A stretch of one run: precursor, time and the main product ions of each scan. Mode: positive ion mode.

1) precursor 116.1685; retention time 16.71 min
72.0835	5
74.0982	100

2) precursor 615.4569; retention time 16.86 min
59.0677	10
557.1224	10
557.3525	10
606.9384	15
615.4508	58
615.4613	100

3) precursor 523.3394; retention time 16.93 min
464.3083	10
465.2861	100
465.2922	85
465.3044	65
523.3438	45

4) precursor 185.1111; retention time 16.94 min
84.0810	31
84.0836	26
142.9375	10
142.9662	10
143.9647	10
166.9578	10
167.9616	16
185.1071	31
185.1148	100

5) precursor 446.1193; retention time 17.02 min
59.0621	65
59.0697	65
60.0708	65
168.1357	65
342.0206	65
430.0894	100
446.1174	65
446.1234	100

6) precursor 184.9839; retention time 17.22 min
84.0837	62
126.0921	23
142.9680	23
184.9862	100

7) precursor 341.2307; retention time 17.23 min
59.0609	31
179.0219	62
239.0826	23
341.2266	100
341.2344	53

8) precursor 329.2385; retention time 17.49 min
98.9854	25
174.9938	50
176.9881	25
250.9940	33
251.0007	33
252.9901	50
252.9946	33
329.2392	100

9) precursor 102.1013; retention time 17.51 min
58.0684	18
58.0727	15
60.0478	100
60.0828	94
74.0979	40
74.1004	30

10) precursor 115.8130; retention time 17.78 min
72.0820	6
74.0980	100

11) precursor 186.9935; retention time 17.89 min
88.0246	12
104.9903	100
104.9947	91
105.0280	45
169.9617	25
186.9901	91
186.9958	86

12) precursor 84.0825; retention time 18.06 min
84.0487	5
84.0565	11
84.0772	48
84.0798	100
84.0824	95

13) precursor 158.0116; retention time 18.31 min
98.9739	75
98.9767	66
98.9795	62
158.0094	100
158.0147	69

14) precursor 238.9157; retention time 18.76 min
58.0772	24
89.0575	49
89.0602	100
155.0379	76
177.1118	49
194.8883	49
197.0997	49
197.1374	49
221.0853	24
221.1400	24
221.1883	24
222.1475	24

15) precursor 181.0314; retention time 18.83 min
98.9725	66
98.9753	79
98.9795	92
98.9837	40
139.9982	100
140.0049	100
181.0350	47

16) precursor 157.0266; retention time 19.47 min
97.9899	23
97.9927	40
98.9742	34
98.9784	46
157.0273	100

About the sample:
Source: Homo sapiens
Preparation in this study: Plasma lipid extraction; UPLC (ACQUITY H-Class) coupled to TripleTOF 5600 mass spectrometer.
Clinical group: cervical cancer
Material: plasma
Study: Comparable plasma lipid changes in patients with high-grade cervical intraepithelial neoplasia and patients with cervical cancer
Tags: Cervical cancer, Lipid metabolism
Repository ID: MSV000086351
